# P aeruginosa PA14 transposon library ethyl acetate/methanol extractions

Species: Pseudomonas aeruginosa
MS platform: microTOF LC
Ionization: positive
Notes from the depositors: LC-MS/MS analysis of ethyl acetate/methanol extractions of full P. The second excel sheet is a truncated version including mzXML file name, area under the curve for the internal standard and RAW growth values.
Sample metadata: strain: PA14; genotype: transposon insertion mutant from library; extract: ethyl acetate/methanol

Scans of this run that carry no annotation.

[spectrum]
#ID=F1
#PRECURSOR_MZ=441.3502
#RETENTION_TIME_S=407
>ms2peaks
1) 212.1547, 1368
2) 329.2432, 837
3) 342.2424, 875
4) 353.2374, 760
5) 380.4215, 760
6) 398.1920, 950
7) 399.2640, 1368
8) 401.2769, 608
9) 419.2867, 1597
10) 439.2299, 494
11) 439.3745, 760
12) 441.3485, 10000

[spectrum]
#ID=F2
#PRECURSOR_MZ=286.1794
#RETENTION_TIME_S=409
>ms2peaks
1) 129.0542, 873
2) 145.0542, 1164
3) 147.1112, 1091
4) 159.0654, 1200
5) 175.0588, 4983
6) 176.0745, 945
7) 186.0556, 6616
8) 187.0588, 3054
9) 188.0667, 1200
10) 200.0670, 1309
11) 201.0781, 1164
12) 202.0826, 1782
13) 214.0809, 1018
14) 216.1096, 1345
15) 217.0946, 1273
16) 241.2295, 1127
17) 270.1764, 1164
18) 286.1756, 10000

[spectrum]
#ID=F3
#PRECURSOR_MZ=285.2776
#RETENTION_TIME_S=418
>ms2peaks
1) 147.0701, 1522
2) 162.0538, 692
3) 174.0627, 934
4) 175.0596, 5674
5) 176.0744, 831
6) 186.0521, 10000
7) 188.0751, 1349
8) 189.0692, 761
9) 200.0739, 796
10) 201.0724, 2214
11) 202.0829, 831
12) 214.0994, 865

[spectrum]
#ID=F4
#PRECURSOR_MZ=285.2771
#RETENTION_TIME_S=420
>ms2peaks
1) 146.0616, 1555
2) 160.0396, 883
3) 174.0529, 1765
4) 175.0604, 2101
5) 175.1453, 798
6) 176.0607, 1177
7) 178.0423, 1261
8) 183.0527, 1471
9) 184.0804, 966
10) 186.0546, 10000
11) 187.0528, 1344
12) 188.0715, 1135
13) 192.0611, 1135
14) 197.0758, 883
15) 200.0910, 1135
16) 201.0780, 1765
17) 210.0892, 1428
18) 270.2077, 1008

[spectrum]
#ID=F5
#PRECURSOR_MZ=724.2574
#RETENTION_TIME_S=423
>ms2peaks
1) 359.0456, 973
2) 415.1122, 661
3) 627.1661, 546
4) 667.2031, 1250
5) 669.2030, 589
6) 683.2343, 10000
7) 684.2354, 3848
8) 685.2332, 3916
9) 686.2330, 1130

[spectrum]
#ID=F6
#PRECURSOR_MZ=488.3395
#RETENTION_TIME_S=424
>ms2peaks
1) 84.0841, 6793
2) 107.9668, 3964
3) 186.0498, 5283
4) 222.0925, 4151
5) 249.0702, 5853
6) 303.1794, 5661
7) 361.2024, 6227
8) 362.2102, 10000
9) 363.2163, 5096
10) 381.2940, 5096
11) 388.2084, 6793
12) 404.2458, 5474
13) 417.2804, 5474
14) 423.2921, 4909
15) 439.2963, 3964
16) 482.0114, 3964
17) 485.2355, 5283
18) 485.3835, 4530

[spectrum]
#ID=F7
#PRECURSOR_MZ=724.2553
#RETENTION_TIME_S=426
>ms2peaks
1) 359.0426, 558
2) 399.0743, 468
3) 415.1046, 726
4) 433.1132, 837
5) 667.1987, 1210
6) 668.2041, 500
7) 669.1984, 652
8) 683.2319, 10000
9) 684.2339, 3550
10) 685.2273, 4104
11) 686.2269, 1075
12) 687.2248, 414

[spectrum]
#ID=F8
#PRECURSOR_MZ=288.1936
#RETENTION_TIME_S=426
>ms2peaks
1) 146.0563, 2188
2) 159.0653, 652
3) 160.0718, 768
4) 174.0553, 1036
5) 175.0623, 5527
6) 176.0680, 1229
7) 177.0654, 710
8) 182.0966, 557
9) 186.0527, 2361
10) 187.0588, 1171
11) 188.0672, 3127
12) 189.0783, 672
13) 200.0666, 1401
14) 202.0735, 806
15) 242.1609, 595
16) 268.1578, 614
17) 286.1787, 7256
18) 288.1960, 10000

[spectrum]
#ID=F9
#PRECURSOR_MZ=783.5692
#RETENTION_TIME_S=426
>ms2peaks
1) 301.1407, 468
2) 393.2949, 10000
3) 394.2996, 2042
4) 413.2636, 5127
5) 414.2672, 1250

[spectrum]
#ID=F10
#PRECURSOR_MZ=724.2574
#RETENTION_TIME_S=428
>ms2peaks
1) 241.2021, 764
2) 333.0324, 889
3) 359.0450, 776
4) 369.0561, 563
5) 399.0734, 1014
6) 415.0952, 601
7) 437.0808, 626
8) 493.1555, 976
9) 627.1586, 751
10) 651.1675, 714
11) 667.1982, 1527
12) 668.2029, 626
13) 669.1800, 1064
14) 683.2302, 10000
15) 684.2355, 3655
16) 685.2223, 4507
17) 686.2200, 1101
18) 720.9833, 613

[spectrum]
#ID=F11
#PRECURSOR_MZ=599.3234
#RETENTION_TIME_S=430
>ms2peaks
1) 260.1649, 2041
2) 261.1655, 263
3) 596.2542, 92
4) 599.3257, 10000

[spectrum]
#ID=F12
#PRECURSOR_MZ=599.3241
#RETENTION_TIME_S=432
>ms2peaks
1) 226.9505, 114
2) 288.1926, 107
3) 355.0981, 53
4) 454.9715, 76
5) 506.2822, 62
6) 545.5547, 60
7) 591.9257, 62
8) 596.4872, 54
9) 599.3282, 10000

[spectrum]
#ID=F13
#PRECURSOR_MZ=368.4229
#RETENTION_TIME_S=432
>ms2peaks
1) 123.1216, 449
2) 234.0378, 449
3) 295.0433, 544
4) 324.3259, 756
5) 325.3375, 591
6) 368.4236, 10000

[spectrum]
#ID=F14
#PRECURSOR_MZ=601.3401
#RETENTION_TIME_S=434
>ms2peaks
1) 288.1844, 58
2) 442.8149, 56
3) 525.4186, 53
4) 528.7553, 65
5) 598.3937, 52
6) 598.5569, 62
7) 599.3259, 1298
8) 601.3408, 10000

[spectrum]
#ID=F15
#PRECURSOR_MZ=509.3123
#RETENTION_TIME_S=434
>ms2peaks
1) 227.0779, 662
2) 249.1443, 1270
3) 254.0176, 662
4) 260.1703, 609
5) 320.8652, 529
6) 404.2566, 555
7) 421.1943, 714
8) 465.3065, 635
9) 467.3358, 635
10) 469.3210, 529
11) 507.3211, 423
12) 509.3154, 10000

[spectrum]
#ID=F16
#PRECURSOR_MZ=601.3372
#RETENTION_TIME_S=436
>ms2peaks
1) 136.1144, 534
2) 158.9610, 626
3) 177.1165, 742
4) 181.0746, 952
5) 210.1078, 626
6) 224.1959, 649
7) 288.2170, 673
8) 291.1028, 626
9) 328.1663, 1252
10) 468.2402, 789
11) 505.2619, 673
12) 506.2772, 765
13) 518.3418, 603
14) 525.5651, 603
15) 563.4896, 557
16) 598.6307, 603
17) 599.3227, 6685
18) 601.3398, 10000

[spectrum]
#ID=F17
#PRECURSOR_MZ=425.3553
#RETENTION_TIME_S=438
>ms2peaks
1) 201.0150, 418
2) 339.2892, 401
3) 391.2775, 383
4) 422.3206, 558
5) 423.3403, 1464
6) 425.3555, 10000

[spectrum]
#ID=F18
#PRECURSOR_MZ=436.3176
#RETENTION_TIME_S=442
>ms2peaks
1) 107.9670, 845
2) 311.2913, 1063
3) 351.2177, 763
4) 363.0832, 518
5) 380.2527, 2698
6) 406.2610, 954
7) 420.2897, 845
8) 433.2257, 790
9) 436.3157, 10000

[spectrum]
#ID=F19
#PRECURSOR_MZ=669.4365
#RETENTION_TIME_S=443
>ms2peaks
1) 194.1529, 1090
2) 226.9472, 1466
3) 250.1128, 865
4) 260.1664, 2368
5) 272.2080, 677
6) 274.2059, 752
7) 276.1557, 752
8) 286.1833, 1128
9) 288.1971, 1316
10) 305.1809, 1466
11) 309.2702, 1090
12) 311.2952, 1616
13) 502.8897, 1015
14) 557.4265, 752
15) 667.5386, 3345
16) 669.4426, 10000

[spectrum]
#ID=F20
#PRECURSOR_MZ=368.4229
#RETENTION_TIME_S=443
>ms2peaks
1) 119.0537, 822
2) 242.1923, 538
3) 243.1853, 850
4) 284.2930, 2437
5) 299.1862, 822
6) 324.3277, 595
7) 325.3358, 680
8) 366.3091, 1105
9) 368.4268, 10000

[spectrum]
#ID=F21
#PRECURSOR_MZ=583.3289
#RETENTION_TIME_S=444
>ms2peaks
1) 213.0116, 199
2) 226.0150, 251
3) 235.0444, 311
4) 286.1670, 346
5) 289.1835, 268
6) 326.2802, 268
7) 441.2147, 303
8) 449.2945, 225
9) 497.2843, 1376
10) 498.2923, 562
11) 516.4324, 208
12) 523.0153, 337
13) 537.4731, 208
14) 539.3137, 285
15) 540.3370, 303
16) 580.6154, 260
17) 581.4451, 208
18) 583.3344, 10000

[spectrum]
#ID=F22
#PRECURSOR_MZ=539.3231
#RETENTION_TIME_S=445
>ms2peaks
1) 266.2120, 1071
2) 441.2211, 1605
3) 454.4164, 760
4) 463.3466, 591
5) 483.2878, 901
6) 497.2810, 10000
7) 498.2852, 2281
8) 499.3318, 451
9) 499.4207, 1295
10) 515.2886, 648
11) 535.5095, 563
12) 536.6078, 591
13) 537.4236, 1042
14) 537.5914, 620
15) 539.3218, 1691

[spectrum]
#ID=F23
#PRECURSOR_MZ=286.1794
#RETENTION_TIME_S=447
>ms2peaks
1) 146.0546, 634
2) 147.0753, 876
3) 159.0654, 604
4) 172.0546, 815
5) 175.0626, 4563
6) 186.0530, 3564
7) 188.0685, 1722
8) 188.1764, 604
9) 189.0693, 967
10) 202.0826, 574
11) 210.0892, 755
12) 212.0989, 936
13) 216.1470, 846
14) 268.2936, 695
15) 284.3267, 755
16) 286.1752, 10000

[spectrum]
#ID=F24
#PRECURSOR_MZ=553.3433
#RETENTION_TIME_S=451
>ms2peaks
1) 130.1497, 584
2) 158.0938, 484
3) 175.0606, 484
4) 243.1335, 501
5) 286.1746, 401
6) 289.2019, 601
7) 298.3315, 417
8) 441.2131, 1368
9) 442.2103, 518
10) 497.2701, 10000
11) 498.2770, 2137
12) 515.2539, 484
13) 550.6287, 4041
14) 551.3641, 985
15) 551.6423, 1453

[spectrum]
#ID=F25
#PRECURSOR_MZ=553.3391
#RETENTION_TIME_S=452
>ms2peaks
1) 161.1300, 417
2) 288.1950, 445
3) 441.2149, 460
4) 459.2306, 460
5) 497.2727, 10000
6) 498.2803, 3218
7) 499.2882, 503
8) 502.5145, 503
9) 550.6296, 1379
10) 551.3599, 517
11) 551.6346, 1825

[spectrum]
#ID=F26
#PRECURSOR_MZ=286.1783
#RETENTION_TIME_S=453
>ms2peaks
1) 118.0950, 1324
2) 130.0626, 1196
3) 146.0538, 2222
4) 147.0647, 1837
5) 158.0654, 897
6) 159.0733, 983
7) 175.0590, 3845
8) 176.0659, 897
9) 183.0526, 1666
10) 186.0528, 10000
11) 187.0586, 1111
12) 188.0677, 1068
13) 201.0760, 1282
14) 202.0734, 1581
15) 240.2303, 2307
16) 258.1588, 1367
17) 284.3232, 1025
18) 286.1760, 8760

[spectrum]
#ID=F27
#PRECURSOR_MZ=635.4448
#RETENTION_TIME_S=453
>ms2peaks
1) 103.0559, 818
2) 122.0975, 1210
3) 158.9608, 890
4) 162.9883, 1174
5) 178.1527, 1210
6) 226.9533, 6582
7) 237.1283, 747
8) 260.1393, 854
9) 295.2170, 1531
10) 310.3113, 818
11) 331.3280, 818
12) 332.2104, 1103
13) 492.0384, 1423
14) 504.3022, 1068
15) 509.3062, 2100
16) 557.9644, 1921
17) 633.4368, 1246
18) 635.4481, 10000

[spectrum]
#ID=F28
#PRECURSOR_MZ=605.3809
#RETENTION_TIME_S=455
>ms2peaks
1) 197.1028, 803
2) 197.9719, 779
3) 199.1305, 608
4) 328.0993, 511
5) 485.4020, 608
6) 498.2803, 535
7) 537.3907, 10000
8) 538.4056, 2214
9) 539.3994, 1022
10) 565.5950, 487
11) 583.4709, 487

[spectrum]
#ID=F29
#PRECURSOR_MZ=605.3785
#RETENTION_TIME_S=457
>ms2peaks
1) 186.0574, 656
2) 194.2048, 403
3) 537.3883, 10000
4) 538.3930, 4219
5) 539.3915, 1445
6) 563.4222, 805

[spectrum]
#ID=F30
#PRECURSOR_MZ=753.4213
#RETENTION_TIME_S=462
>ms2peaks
1) 685.4261, 10000
2) 686.4357, 2927
3) 687.4358, 1277

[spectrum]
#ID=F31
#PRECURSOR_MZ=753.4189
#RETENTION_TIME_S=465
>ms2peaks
1) 90.9762, 533
2) 681.9236, 483
3) 685.4335, 10000
4) 686.4450, 3650
5) 687.4382, 1166
6) 691.5453, 450
7) 751.5201, 450

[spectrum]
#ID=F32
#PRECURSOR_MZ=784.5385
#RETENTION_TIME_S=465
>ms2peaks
1) 122.0955, 10000
2) 123.0922, 1146
3) 125.1096, 1309
4) 439.1955, 818
5) 607.4035, 654

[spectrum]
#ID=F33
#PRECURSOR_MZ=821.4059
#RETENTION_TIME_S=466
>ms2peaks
1) 155.1507, 1396
2) 158.0944, 2793
3) 160.1367, 735
4) 161.1107, 1066
5) 607.3770, 956
6) 685.1735, 1434
7) 685.4400, 10000
8) 686.4498, 2390
9) 687.4496, 1250
10) 704.4608, 478
11) 757.5174, 1103

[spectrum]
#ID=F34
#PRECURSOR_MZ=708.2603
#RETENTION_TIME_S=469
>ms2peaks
1) 299.0263, 1210
2) 317.0348, 682
3) 333.0367, 1558
4) 383.0773, 1377
5) 439.1982, 2136
6) 495.2758, 811
7) 496.2701, 850
8) 551.3353, 875
9) 552.3379, 978
10) 607.3994, 1210
11) 651.2106, 2817
12) 652.2334, 669
13) 663.4509, 708
14) 667.2387, 10000
15) 668.2440, 4634
16) 669.2368, 4556
17) 670.2402, 824
18) 685.2419, 927

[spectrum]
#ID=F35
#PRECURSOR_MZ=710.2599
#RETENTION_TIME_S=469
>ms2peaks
1) 279.1195, 773
2) 299.0249, 1256
3) 333.0529, 1149
4) 383.0845, 1074
5) 433.1201, 795
6) 439.2011, 1010
7) 495.2661, 1364
8) 496.2691, 870
9) 607.3918, 1203
10) 635.1680, 762
11) 651.2083, 1740
12) 652.2104, 881
13) 653.2102, 870
14) 667.2407, 10000
15) 668.2429, 3652
16) 669.2338, 6421
17) 670.2255, 1569
18) 671.2196, 848

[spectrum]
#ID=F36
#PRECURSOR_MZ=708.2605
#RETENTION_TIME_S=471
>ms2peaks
1) 299.0198, 1761
2) 317.0309, 1382
3) 333.0337, 1355
4) 383.0835, 1815
5) 405.0114, 1138
6) 433.1122, 1708
7) 439.2032, 2981
8) 468.7346, 1273
9) 495.2563, 4607
10) 496.2668, 1003
11) 551.3326, 2603
12) 607.3859, 4282
13) 609.3835, 1490
14) 651.1924, 1708
15) 663.4420, 4851
16) 667.2310, 10000
17) 668.2386, 3225
18) 669.2288, 4526

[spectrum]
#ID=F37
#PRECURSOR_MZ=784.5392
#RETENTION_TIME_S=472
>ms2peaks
1) 118.0946, 673
2) 122.0953, 10000
3) 123.0967, 1002
4) 124.0927, 903
5) 232.9059, 673
6) 286.1740, 476
7) 430.9023, 526
8) 551.3121, 640
9) 559.3033, 542
10) 608.3793, 1265
11) 686.4214, 608
12) 781.7389, 427

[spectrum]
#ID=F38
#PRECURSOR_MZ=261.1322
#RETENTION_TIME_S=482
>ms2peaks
1) 146.0611, 1325
2) 147.0720, 1920
3) 159.0626, 1589
4) 175.0590, 10000
5) 176.0630, 3974
6) 188.0708, 2317
7) 189.0723, 2186

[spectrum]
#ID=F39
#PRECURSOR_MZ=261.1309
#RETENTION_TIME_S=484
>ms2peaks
1) 147.0662, 5371
2) 159.0513, 3425
3) 162.0535, 2686
4) 174.0499, 3057
5) 175.0588, 10000
6) 176.0703, 5093
7) 186.0918, 3425
8) 188.0695, 4168
9) 202.1506, 1482

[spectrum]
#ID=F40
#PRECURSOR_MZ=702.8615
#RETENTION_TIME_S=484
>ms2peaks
1) 123.1207, 574
2) 158.9579, 2428
3) 226.8195, 552
4) 226.9471, 10000
5) 274.1823, 464
6) 362.9270, 1722
7) 426.4818, 464
8) 429.3431, 552
9) 430.9069, 1192
10) 487.3966, 442
11) 498.8906, 1170
12) 508.0875, 442
13) 603.3595, 419
14) 617.3593, 552
15) 699.5782, 419

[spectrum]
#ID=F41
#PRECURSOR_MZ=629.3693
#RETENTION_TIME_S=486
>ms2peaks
1) 158.9655, 752
2) 223.0047, 852
3) 226.9395, 426
4) 284.8510, 476
5) 343.1634, 877
6) 358.1790, 852
7) 371.3757, 576
8) 427.3662, 652
9) 553.3231, 476
10) 557.4391, 501
11) 607.4716, 551
12) 626.3751, 551
13) 627.5454, 927
14) 629.3681, 10000

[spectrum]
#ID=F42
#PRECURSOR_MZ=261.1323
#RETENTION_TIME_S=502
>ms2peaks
1) 146.0552, 1340
2) 147.0627, 2871
3) 159.0815, 1531
4) 175.0602, 10000
5) 176.0837, 1053
6) 188.0670, 2058
7) 190.1059, 1053

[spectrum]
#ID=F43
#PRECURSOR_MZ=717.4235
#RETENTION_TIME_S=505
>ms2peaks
1) 58.8911, 845
2) 137.1053, 904
3) 151.1120, 671
4) 193.1582, 699
5) 226.9479, 1924
6) 239.9639, 1021
7) 311.3119, 845
8) 441.2068, 1050
9) 442.2177, 1224
10) 497.2757, 10000
11) 498.2816, 4666
12) 499.2812, 1137
13) 567.8557, 787
14) 582.5163, 787
15) 669.5122, 699
16) 700.5585, 699
17) 715.5183, 904
18) 717.4210, 816

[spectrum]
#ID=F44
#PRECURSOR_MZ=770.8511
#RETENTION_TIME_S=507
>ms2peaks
1) 158.9642, 2472
2) 226.9507, 10000
3) 288.1959, 585
4) 294.9401, 1038
5) 362.9254, 2837
6) 386.1128, 497
7) 430.9103, 740
8) 514.1860, 585
9) 546.2090, 419

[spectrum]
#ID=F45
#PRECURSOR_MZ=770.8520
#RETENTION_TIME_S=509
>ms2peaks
1) 158.9635, 1764
2) 226.9481, 10000
3) 276.1606, 504
4) 289.2028, 504
5) 294.9328, 646
6) 303.3557, 504
7) 362.9236, 2284
8) 363.9197, 567
9) 430.9090, 2189
10) 431.9241, 425
11) 498.8911, 441
12) 645.1951, 520
